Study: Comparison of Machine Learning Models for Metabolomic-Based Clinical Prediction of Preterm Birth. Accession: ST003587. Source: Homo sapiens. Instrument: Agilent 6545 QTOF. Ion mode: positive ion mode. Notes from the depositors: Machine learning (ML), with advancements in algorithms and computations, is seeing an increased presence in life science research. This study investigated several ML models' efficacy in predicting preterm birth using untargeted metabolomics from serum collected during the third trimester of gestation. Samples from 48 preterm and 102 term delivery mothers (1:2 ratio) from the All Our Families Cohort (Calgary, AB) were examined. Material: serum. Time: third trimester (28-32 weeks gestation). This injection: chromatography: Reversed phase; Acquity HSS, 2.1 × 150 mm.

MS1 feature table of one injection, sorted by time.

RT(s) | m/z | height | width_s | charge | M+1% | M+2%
53 | 392.793 | 6.7e2 | 2 | - | - | -
53 | 184.094 | 3.2e3 | 2 | - | - | -
53 | 264.851 | 8.4e2 | 1 | - | - | -
53 | 266.849 | 8.1e2 | 2 | - | - | -
54 | 96.922 | 8.7e2 | 6 | - | - | -
55 | 258.817 | 1.4e3 | 4 | - | - | -
55 | 383.115 | 1.4e3 | 8 | - | - | -
55 | 90.091 | 1.3e3 | 18 | - | - | -
55 | 430.695 | 1.1e3 | 3 | - | - | -
55 | 432.692 | 9.1e2 | 3 | - | - | -
55 | 312.780 | 8.7e2 | 4 | - | - | -
55 | 219.026 | 8.7e2 | 6 | - | - | -
55 | 490.650 | 7.1e2 | 3 | - | - | -
55 | 370.739 | 6.1e2 | 4 | - | - | -
55 | 164.029 | 6.0e2 | 7 | - | - | -
55 | 60.080 | 5.9e2 | 6 | - | - | -
55 | 256.820 | 3.2e3 | 4 | - | - | -
55 | 314.778 | 1.4e3 | 4 | - | - | -
55 | 372.736 | 1.3e3 | 3 | - | - | -
55 | 82.944 | 1.1e3 | 7 | - | - | -
55 | 374.733 | 1.0e3 | 4 | - | - | -
55 | 316.775 | 9.3e2 | 3 | - | - | -
55 | 156.042 | 6.1e2 | 4 | - | - | -
55 | 193.154 | 6.1e2 | 2 | - | - | -
55 | 488.653 | 5.7e2 | 3 | - | - | -
55 | 138.906 | 5.6e2 | 5 | - | - | -
55 | 434.689 | 5.5e2 | 4 | - | - | -
55 | 200.858 | 5.5e2 | 3 | - | - | -
55 | 548.608 | 4.9e2 | 2 | - | - | -
55 | 198.862 | 1.8e3 | 4 | - | - | -
55 | 318.968 | 1.0e3 | 6 | - | - | -
55 | 455.963 | 8.6e2 | 6 | - | - | -
55 | 494.840 | 6.0e2 | 4 | - | - | -
55 | 249.106 | 5.0e2 | 3 | - | - | -
56 | 184.094 | 3.1e3 | 5 | - | - | -
56 | 254.823 | 2.1e3 | 4 | - | - | -
56 | 196.865 | 1.9e3 | 4 | - | - | -
56 | 396.007 | 1.5e3 | 7 | - | - | -
56 | 154.058 | 1.0e3 | 4 | - | - | -
56 | 453.966 | 8.8e2 | 6 | - | - | -
56 | 152.022 | 6.8e2 | 4 | - | - | -
56 | 376.927 | 5.6e2 | 6 | - | - | -
56 | 129.101 | 4.8e2 | 8 | - | - | -
56 | 398.004 | 1.1e3 | 7 | - | - | -
56 | 160.035 | 1.1e3 | 7 | - | - | -
56 | 320.966 | 5.8e2 | 6 | - | - | -
56 | 513.922 | 4.7e2 | 6 | - | - | -
56 | 169.058 | 1.4e3 | 9 | - | - | -
56 | 261.011 | 1.0e3 | 6 | - | - | -
56 | 378.924 | 5.5e2 | 5 | - | - | -
57 | 237.051 | 9.7e2 | 5 | - | - | -
57 | 132.052 | 7.6e2 | 6 | - | - | -
57 | 150.112 | 5.8e2 | 7 | - | - | -
58 | 153.102 | 7.0e2 | 3 | - | - | -
58 | 99.092 | 6.1e2 | 3 | - | - | -
58 | 276.216 | 1.6e3 | 3 | - | - | -
58 | 188.128 | 1.5e3 | 10 | - | - | -
58 | 110.071 | 1.3e3 | 8 | - | - | -
58 | 270.957 | 1.0e3 | 3 | - | - | -
58 | 143.117 | 9.4e2 | 4 | - | - | -
58 | 156.100 | 7.2e2 | 6 | - | - | -
58 | 365.299 | 6.3e2 | 3 | - | - | -
58 | 198.112 | 5.3e2 | 7 | - | - | -
59 | 158.118 | 2.3e3 | 6 | - | - | -
59 | 154.084 | 2.2e3 | 6 | - | - | -
59 | 208.069 | 2.0e3 | 8 | - | - | -
59 | 204.123 | 1.8e3 | 6 | - | - | -
59 | 302.126 | 1.5e3 | 5 | - | - | -
59 | 176.128 | 1.1e3 | 6 | - | - | -
59 | 178.086 | 1.0e3 | 5 | - | - | -
59 | 217.154 | 7.2e2 | 6 | - | - | -
59 | 155.118 | 6.8e2 | 4 | - | - | -
59 | 251.195 | 6.7e2 | 2 | - | - | -
59 | 208.094 | 6.5e2 | 6 | - | - | -
59 | 248.975 | 5.7e2 | 4 | - | - | -
59 | 157.097 | 5.0e2 | 7 | - | - | -
59 | 86.096 | 4.8e2 | 3 | - | - | -
59 | 158.153 | 1.8e3 | 6 | - | - | -
59 | 180.101 | 1.7e3 | 5 | - | - | -
59 | 240.083 | 1.4e3 | 8 | - | - | -
59 | 123.092 | 1.2e3 | 5 | - | - | -
59 | 208.154 | 1.2e3 | 4 | - | - | -
59 | 215.175 | 1.2e3 | 4 | - | - | -
59 | 146.092 | 1.1e3 | 7 | - | - | -
59 | 116.106 | 9.9e2 | 3 | - | - | -
59 | 230.063 | 9.4e2 | 8 | - | - | -
59 | 152.069 | 8.4e2 | 8 | - | - | -
59 | 167.089 | 6.8e2 | 9 | - | - | -
59 | 102.091 | 6.6e2 | 10 | - | - | -
59 | 346.120 | 6.1e2 | 6 | - | - | -
59 | 231.144 | 5.8e2 | 5 | - | - | -
59 | 231.044 | 5.2e2 | 10 | - | - | -
59 | 328.221 | 4.5e2 | 3 | - | - | -
59 | 115.069 | 2.4e3 | 6 | - | - | -
59 | 186.112 | 2.0e3 | 8 | - | - | -
59 | 241.154 | 1.6e3 | 6 | - | - | -
59 | 141.068 | 1.2e3 | 10 | - | - | -
59 | 209.089 | 7.8e2 | 8 | - | - | -
59 | 186.149 | 6.5e2 | 7 | - | - | -
59 | 172.133 | 6.0e2 | 5 | - | - | -
59 | 292.107 | 5.2e2 | 3 | - | - | -
59 | 318.078 | 5.0e2 | 7 | - | - | -
60 | 138.054 | 2.9e3 | 10 | - | - | -
60 | 291.068 | 9.5e2 | 7 | - | - | -
60 | 216.073 | 9.0e2 | 10 | - | - | -
60 | 172.040 | 6.9e2 | 8 | - | - | -
60 | 446.174 | 5.8e2 | 5 | - | - | -
60 | 247.078 | 5.6e2 | 8 | - | - | -
60 | 228.126 | 4.6e2 | 7 | - | - | -
60 | 178.107 | 2.6e3 | 9 | - | - | -
60 | 120.065 | 1.7e3 | 9 | - | - | -
60 | 145.105 | 1.1e3 | 8 | - | - | -
60 | 170.040 | 6.5e2 | 10 | - | - | -
60 | 168.076 | 4.7e2 | 13 | - | - | -
61 | 147.076 | 3.2e3 | 9 | - | - | -
61 | 170.079 | 1.2e3 | 9 | - | - | -
61 | 291.104 | 2.3e3 | 8 | - | - | -
61 | 320.156 | 1.7e3 | 7 | - | - | -
61 | 213.123 | 1.7e3 | 8 | - | - | -
61 | 262.127 | 1.1e3 | 8 | - | - | -
61 | 165.056 | 6.3e2 | 6 | - | - | -
61 | 229.118 | 1.5e3 | 9 | - | - | -
61 | 136.075 | 8.4e2 | 7 | - | - | -
61 | 210.074 | 7.4e2 | 7 | - | - | -
61 | 164.091 | 6.5e2 | 8 | - | - | -
61 | 184.073 | 5.9e2 | 7 | - | - | -
61 | 153.064 | 5.6e2 | 11 | - | - | -
61 | 176.101 | 5.0e2 | 6 | - | - | -
61 | 249.104 | 4.8e2 | 2 | - | - | -
61 | 170.092 | 4.7e2 | 8 | - | - | -
62 | 160.098 | 1.2e3 | 8 | - | - | -
62 | 172.096 | 8.9e2 | 9 | - | - | -
62 | 282.117 | 6.2e2 | 6 | - | - | -
62 | 245.149 | 4.8e2 | 7 | - | - | -
62 | 198.074 | 2.1e3 | 10 | - | - | -
62 | 156.063 | 1.7e3 | 9 | - | - | -
62 | 231.083 | 1.5e3 | 9 | - | - | -
62 | 137.046 | 1.1e3 | 10 | - | - | -
62 | 90.054 | 6.7e2 | 11 | - | - | -
62 | 202.082 | 6.2e2 | 9 | - | - | -
62 | 187.109 | 5.0e2 | 9 | - | - | -
62 | 242.112 | 4.9e2 | 5 | - | - | -
62 | 224.089 | 4.8e2 | 9 | - | - | -
62 | 146.081 | 4.7e2 | 8 | - | - | -
62 | 219.083 | 1.2e3 | 8 | - | - | -
62 | 133.031 | 8.2e2 | 8 | - | - | -
62 | 205.048 | 7.9e2 | 8 | - | - | -
62 | 134.026 | 6.5e2 | 10 | - | - | -
62 | 129.065 | 6.5e2 | 10 | - | - | -
62 | 162.076 | 6.2e2 | 10 | - | - | -
62 | 242.106 | 5.6e2 | 4 | - | - | -
63 | 159.028 | 1.3e3 | 9 | - | - | -
63 | 202.108 | 1.0e3 | 9 | - | - | -
63 | 194.556 | 9.6e2 | 7 | - | - | -
63 | 70.065 | 9.0e2 | 8 | - | - | -
63 | 128.070 | 8.3e2 | 10 | - | - | -
63 | 174.113 | 7.8e2 | 6 | - | - | -
63 | 142.047 | 7.5e2 | 8 | - | - | -
63 | 219.100 | 5.9e2 | 8 | - | - | -
63 | 211.068 | 4.8e2 | 7 | - | - | -
63 | 217.119 | 1.0e3 | 9 | - | - | -
63 | 108.044 | 8.8e2 | 6 | - | - | -
63 | 156.138 | 6.9e2 | 11 | - | - | -
63 | 159.063 | 6.6e2 | 8 | - | - | -
63 | 226.068 | 5.9e2 | 9 | - | - | -
63 | 158.092 | 5.3e2 | 7 | - | - | -
63 | 228.084 | 5.2e2 | 11 | - | - | -
63 | 174.014 | 4.6e2 | 8 | - | - | -
63 | 192.086 | 2.5e3 | 7 | - | - | -
63 | 127.047 | 2.4e3 | 9 | - | - | -
63 | 190.107 | 1.7e3 | 8 | - | - | -
63 | 188.092 | 1.4e3 | 7 | - | - | -
63 | 216.097 | 9.3e2 | 8 | - | - | -
63 | 232.117 | 8.7e2 | 8 | - | - | -
63 | 102.055 | 5.9e2 | 11 | - | - | -
63 | 249.106 | 5.1e2 | 9 | - | - | -
64 | 150.058 | 3.0e3 | 7 | - | - | -
64 | 126.055 | 2.4e3 | 10 | - | - | -
64 | 139.050 | 1.0e3 | 8 | - | - | -
64 | 119.016 | 8.2e2 | 7 | - | - | -
64 | 261.094 | 6.0e2 | 7 | - | - | -
64 | 244.079 | 5.9e2 | 10 | - | - | -
64 | 220.117 | 2.2e3 | 8 | - | - | -
64 | 104.071 | 7.3e2 | 12 | - | - | -
64 | 158.043 | 6.9e2 | 7 | - | - | -
64 | 294.153 | 4.7e2 | 10 | - | - | -
64 | 140.031 | 1.3e3 | 10 | - | - | -
65 | 249.036 | 5.2e2 | 11 | - | - | -
65 | 222.096 | 5.1e2 | 8 | - | - | -
65 | 152.031 | 1.4e3 | 8 | - | - | -
67 | 184.058 | 6.2e2 | 11 | - | - | -
67 | 143.032 | 6.1e2 | 8 | - | - | -
67 | 100.075 | 1.3e3 | 8 | - | - | -
67 | 243.083 | 4.5e2 | 10 | - | - | -
67 | 98.984 | 1.3e3 | 9 | - | - | -
68 | 223.048 | 1.3e3 | 9 | - | - | -
68 | 172.956 | 8.5e2 | 8 | - | - | -
69 | 184.948 | 5.9e2 | 8 | - | - | -
69 | 166.978 | 5.3e2 | 8 | - | - | -
69 | 182.950 | 1.4e3 | 9 | - | - | -
69 | 85.498 | 9.7e2 | 6 | - | - | -
69 | 224.936 | 6.0e2 | 8 | - | - | -
69 | 202.060 | 5.8e2 | 9 | - | - | -
69 | 154.047 | 2.1e3 | 6 | - | - | -
69 | 131.929 | 2.0e3 | 7 | - | - | -
69 | 156.036 | 1.1e3 | 8 | - | - | -
70 | 209.059 | 2.6e3 | 7 | - | - | -
70 | 213.036 | 2.4e3 | 4 | - | - | -
70 | 261.022 | 2.4e3 | 8 | - | - | -
70 | 133.926 | 6.7e2 | 7 | - | - | -
70 | 238.013 | 2.6e3 | 7 | - | - | -
70 | 120.014 | 9.0e2 | 6 | - | - | -
70 | 94.017 | 7.7e2 | 8 | - | - | -
71 | 103.023 | 3.2e3 | 7 | - | - | -
71 | 104.039 | 1.5e3 | 7 | - | - | -
71 | 188.000 | 1.4e3 | 7 | - | - | -
71 | 139.979 | 5.8e2 | 6 | - | - | -
71 | 215.069 | 1.9e3 | 3 | - | - | -
71 | 158.049 | 1.2e3 | 8 | - | - | -
72 | 86.517 | 1.9e3 | 5 | - | - | -
72 | 94.504 | 1.7e3 | 7 | - | - | -
72 | 112.990 | 1.2e3 | 7 | - | - | -
72 | 286.044 | 1.1e3 | 5 | - | - | -
72 | 81.009 | 1.1e3 | 6 | - | - | -
72 | 136.047 | 9.2e2 | 3 | - | - | -
72 | 158.962 | 8.6e2 | 4 | - | - | -
73 | 193.997 | 1.7e3 | 6 | - | - | -
73 | 157.083 | 8.5e2 | 6 | - | - | -
73 | 191.971 | 8.0e2 | 5 | - | - | -
73 | 132.987 | 5.5e2 | 2 | - | - | -
73 | 89.507 | 2.1e3 | 4 | - | - | -
73 | 66.004 | 1.9e3 | 6 | - | - | -
73 | 132.004 | 8.6e2 | 3 | - | - | -
73 | 161.029 | 6.0e2 | 15 | - | - | -
73 | 128.951 | 5.5e2 | 5 | - | - | -
73 | 147.030 | 4.6e2 | 6 | - | - | -
74 | 313.079 | 1.4e3 | 6 | - | - | -
74 | 149.046 | 1.0e3 | 2 | - | - | -
74 | 214.141 | 1.0e3 | 4 | - | - | -
74 | 249.094 | 6.9e2 | 2 | - | - | -
74 | 156.063 | 1.5e3 | 8 | - | - | -
74 | 196.042 | 1.3e3 | 7 | - | - | -
74 | 391.075 | 8.9e2 | 5 | - | - | -
74 | 208.068 | 6.2e2 | 4 | - | - | -
74 | 162.050 | 5.9e2 | 2 | - | - | -
74 | 248.080 | 5.0e2 | 5 | - | - | -
74 | 219.083 | 2.0e3 | 7 | - | - | -
74 | 299.029 | 1.9e3 | 5 | - | - | -
74 | 205.068 | 1.5e3 | 6 | - | - | -
74 | 284.169 | 1.2e3 | 2 | - | - | -
74 | 315.001 | 7.9e2 | 5 | - | - | -
74 | 167.090 | 6.4e2 | 4 | - | - | -
75 | 166.085 | 2.3e3 | 4 | - | - | -
75 | 148.096 | 2.2e3 | 4 | - | - | -
75 | 152.031 | 1.7e3 | 4 | - | - | -
75 | 216.097 | 1.6e3 | 4 | - | - | -
75 | 158.117 | 1.5e3 | 4 | - | - | -
75 | 146.092 | 1.5e3 | 3 | - | - | -
75 | 154.085 | 1.3e3 | 6 | - | - | -
75 | 230.064 | 1.2e3 | 5 | - | - | -
75 | 84.044 | 8.8e2 | 3 | - | - | -
75 | 140.031 | 8.7e2 | 5 | - | - | -
75 | 263.109 | 8.6e2 | 6 | - | - | -
75 | 299.194 | 7.8e2 | 3 | - | - | -
75 | 222.132 | 7.5e2 | 4 | - | - | -
75 | 184.107 | 6.8e2 | 3 | - | - | -
75 | 227.103 | 6.7e2 | 4 | - | - | -
75 | 303.030 | 6.0e2 | 6 | - | - | -
75 | 246.098 | 5.8e2 | 2 | - | - | -
75 | 244.042 | 5.7e2 | 4 | - | - | -
75 | 269.158 | 5.7e2 | 3 | - | - | -
75 | 206.102 | 5.6e2 | 3 | - | - | -
75 | 339.138 | 5.4e2 | 3 | - | - | -
75 | 233.148 | 5.3e2 | 2 | - | - | -
75 | 178.086 | 5.2e2 | 3 | - | - | -
75 | 204.086 | 5.2e2 | 3 | - | - | -
75 | 309.165 | 5.1e2 | 1 | - | - | -
75 | 308.132 | 4.9e2 | 3 | - | - | -
75 | 405.025 | 4.9e2 | 3 | - | - | -
75 | 155.046 | 4.8e2 | 5 | - | - | -
75 | 194.618 | 4.7e2 | 3 | - | - | -
75 | 95.049 | 3.0e3 | 3 | - | - | -
75 | 186.112 | 2.9e3 | 3 | - | - | -
75 | 260.112 | 2.6e3 | 3 | - | - | -
75 | 176.091 | 2.2e3 | 3 | - | - | -
75 | 186.148 | 1.8e3 | 5 | - | - | -
75 | 215.138 | 1.7e3 | 3 | - | - | -
75 | 302.120 | 1.6e3 | 4 | - | - | -
75 | 204.063 | 1.5e3 | 3 | - | - | -
75 | 104.053 | 1.5e3 | 4 | - | - | -
75 | 191.018 | 1.4e3 | 3 | - | - | -
75 | 226.107 | 1.3e3 | 5 | - | - | -
75 | 172.096 | 1.3e3 | 4 | - | - | -
75 | 293.169 | 1.2e3 | 2 | - | - | -
75 | 143.117 | 1.1e3 | 5 | - | - | -
75 | 116.106 | 1.1e3 | 3 | - | - | -
75 | 159.150 | 1.1e3 | 5 | - | - | -
75 | 206.138 | 1.0e3 | 4 | - | - | -
75 | 89.070 | 1.0e3 | 6 | - | - | -
75 | 230.138 | 9.7e2 | 5 | - | - | -
75 | 197.089 | 9.6e2 | 4 | - | - | -
75 | 234.097 | 9.4e2 | 3 | - | - | -
75 | 328.221 | 9.2e2 | 4 | - | - | -
75 | 200.126 | 8.6e2 | 4 | - | - | -
75 | 254.123 | 8.5e2 | 2 | - | - | -
75 | 231.046 | 8.2e2 | 3 | - | - | -
75 | 386.200 | 8.1e2 | 2 | - | - | -
75 | 126.065 | 8.0e2 | 4 | - | - | -
75 | 172.133 | 7.9e2 | 4 | - | - | -
75 | 250.127 | 7.5e2 | 3 | - | - | -
75 | 227.138 | 7.3e2 | 3 | - | - | -
75 | 162.076 | 7.3e2 | 3 | - | - | -
75 | 152.107 | 7.2e2 | 3 | - | - | -
75 | 171.112 | 7.2e2 | 5 | - | - | -
75 | 281.184 | 7.1e2 | 3 | - | - | -
75 | 246.134 | 7.0e2 | 4 | - | - | -
75 | 228.122 | 6.9e2 | 3 | - | - | -
75 | 254.102 | 6.7e2 | 2 | - | - | -
75 | 337.061 | 6.7e2 | 2 | - | - | -
75 | 261.144 | 6.6e2 | 3 | - | - | -
75 | 230.108 | 6.3e2 | 2 | - | - | -
75 | 357.164 | 6.2e2 | 3 | - | - | -
75 | 359.044 | 6.1e2 | 2 | - | - | -
75 | 104.070 | 5.7e2 | 4 | - | - | -
75 | 155.081 | 5.5e2 | 3 | - | - | -
75 | 467.056 | 5.5e2 | 3 | - | - | -
75 | 305.169 | 5.5e2 | 3 | - | - | -
75 | 277.089 | 5.4e2 | 5 | - | - | -
75 | 381.135 | 5.2e2 | 3 | - | - | -
75 | 224.063 | 5.1e2 | 4 | - | - | -
75 | 170.117 | 5.0e2 | 3 | - | - | -
75 | 324.163 | 4.5e2 | 3 | - | - | -
75 | 215.175 | 3.1e3 | 3 | - | - | -
75 | 174.116 | 2.6e3 | 4 | - | - | -
75 | 153.065 | 2.4e3 | 5 | - | - | -
75 | 144.102 | 1.9e3 | 4 | - | - | -
75 | 269.086 | 1.9e3 | 3 | - | - | -
75 | 344.132 | 1.8e3 | 3 | 1 | 25 | -
75 | 198.112 | 1.7e3 | 4 | - | - | -
75 | 188.092 | 1.7e3 | 3 | - | - | -
75 | 128.070 | 1.7e3 | 4 | - | - | -
75 | 318.118 | 1.7e3 | 2 | - | - | -
75 | 170.091 | 1.6e3 | 3 | - | - | -
75 | 307.185 | 1.4e3 | 3 | - | - | -
75 | 159.063 | 1.4e3 | 6 | - | - | -
75 | 152.069 | 1.4e3 | 5 | - | - | -
75 | 139.074 | 1.3e3 | 3 | - | - | -
75 | 242.100 | 1.3e3 | 6 | - | - | -
75 | 110.059 | 1.3e3 | 5 | - | - | -
75 | 268.139 | 1.2e3 | 3 | - | - | -
75 | 143.032 | 1.2e3 | 8 | - | - | -
75 | 114.055 | 1.2e3 | 3 | - | - | -
75 | 158.091 | 1.1e3 | 3 | - | - | -
75 | 138.091 | 1.1e3 | 5 | - | - | -
75 | 171.148 | 9.7e2 | 4 | - | - | -
75 | 400.216 | 9.3e2 | 2 | - | - | -
75 | 132.065 | 8.9e2 | 3 | - | - | -
75 | 146.117 | 8.8e2 | 6 | - | - | -
75 | 216.122 | 8.7e2 | 3 | - | - | -
75 | 170.080 | 8.6e2 | 4 | - | - | -
75 | 174.077 | 8.3e2 | 6 | - | - | -
75 | 312.110 | 8.1e2 | 3 | - | - | -
75 | 326.242 | 8.0e2 | 3 | - | - | -
75 | 267.058 | 7.7e2 | 3 | - | - | -
75 | 240.122 | 7.6e2 | 5 | - | - | -
75 | 102.127 | 7.6e2 | 7 | - | - | -
75 | 245.150 | 7.4e2 | 4 | - | - | -
75 | 179.117 | 7.2e2 | 3 | - | - | -
75 | 247.129 | 7.1e2 | 3 | - | - | -
75 | 230.111 | 7.0e2 | 2 | - | - | -
75 | 305.082 | 7.0e2 | 4 | - | - | -
75 | 284.099 | 6.9e2 | 2 | - | - | -
75 | 450.194 | 6.3e2 | 2 | - | - | -
75 | 176.127 | 6.2e2 | 3 | - | - | -
75 | 248.112 | 6.1e2 | 5 | - | - | -
75 | 388.228 | 6.0e2 | 2 | - | - | -
75 | 323.181 | 6.0e2 | 2 | - | - | -
75 | 217.126 | 5.9e2 | 3 | - | - | -
75 | 326.122 | 5.4e2 | 3 | - | - | -
75 | 287.133 | 5.2e2 | 3 | - | - | -
75 | 269.113 | 5.2e2 | 3 | - | - | -
75 | 282.118 | 5.1e2 | 4 | - | - | -
75 | 292.137 | 5.0e2 | 3 | - | - | -
75 | 98.096 | 4.8e2 | 4 | - | - | -
75 | 211.108 | 4.7e2 | 4 | - | - | -
76 | 241.154 | 2.6e3 | 6 | 1 | 16 | -
76 | 204.123 | 2.3e3 | 4 | - | - | -
76 | 213.036 | 2.3e3 | 5 | - | - | -
76 | 316.135 | 2.1e3 | 4 | 1 | 16 | -
76 | 318.078 | 1.6e3 | 4 | - | - | -
76 | 311.195 | 1.6e3 | 4 | 1 | 23 | -
76 | 124.076 | 1.5e3 | 4 | - | - | -
76 | 203.138 | 1.1e3 | 4 | - | - | -
76 | 102.054 | 1.1e3 | 4 | - | - | -
76 | 196.096 | 1.0e3 | 4 | - | - | -
76 | 259.128 | 1.0e3 | 4 | - | - | -
76 | 214.108 | 9.2e2 | 3 | - | - | -
76 | 244.080 | 8.9e2 | 6 | - | - | -
76 | 260.043 | 7.9e2 | 5 | - | - | -
76 | 231.142 | 7.9e2 | 3 | - | - | -
